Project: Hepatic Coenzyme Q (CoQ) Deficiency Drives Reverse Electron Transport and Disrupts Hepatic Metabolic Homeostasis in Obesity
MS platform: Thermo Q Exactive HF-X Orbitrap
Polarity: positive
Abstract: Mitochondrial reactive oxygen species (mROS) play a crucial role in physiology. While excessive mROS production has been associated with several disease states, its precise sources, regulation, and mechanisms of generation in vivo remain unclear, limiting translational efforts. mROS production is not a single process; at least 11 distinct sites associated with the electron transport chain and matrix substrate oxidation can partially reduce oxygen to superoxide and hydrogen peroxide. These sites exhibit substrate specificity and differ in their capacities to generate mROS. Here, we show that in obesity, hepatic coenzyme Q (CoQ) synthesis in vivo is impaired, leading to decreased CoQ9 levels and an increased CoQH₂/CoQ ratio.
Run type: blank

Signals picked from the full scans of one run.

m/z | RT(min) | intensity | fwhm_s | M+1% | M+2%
297.961 | 21.73 | 8.9e3 | 15 | - | -
254.179 | 21.75 | 2.8e4 | 33 | - | -
307.940 | 21.75 | 2.3e4 | 15 | - | -
270.969 | 21.75 | 2.1e4 | 14 | - | -
380.922 | 21.75 | 8.9e3 | 24 | - | -
253.943 | 21.75 | 7.9e3 | 8 | - | -
205.034 | 21.78 | 2.7e4 | 27 | - | -
392.877 | 21.78 | 1.4e4 | 11 | - | -
251.945 | 21.78 | 1.1e4 | 38 | - | -
140.093 | 21.78 | 9.8e3 | 11 | - | -
343.871 | 21.80 | 1.1e4 | 60 | - | -
81.045 | 21.80 | 8.2e3 | 9 | - | -
140.032 | 21.82 | 3.1e4 | 9 | - | -
271.098 | 21.82 | 1.2e4 | 71 | - | -
154.977 | 21.89 | 7.3e3 | 5 | - | -
219.037 | 21.91 | 9.1e3 | 28 | - | -
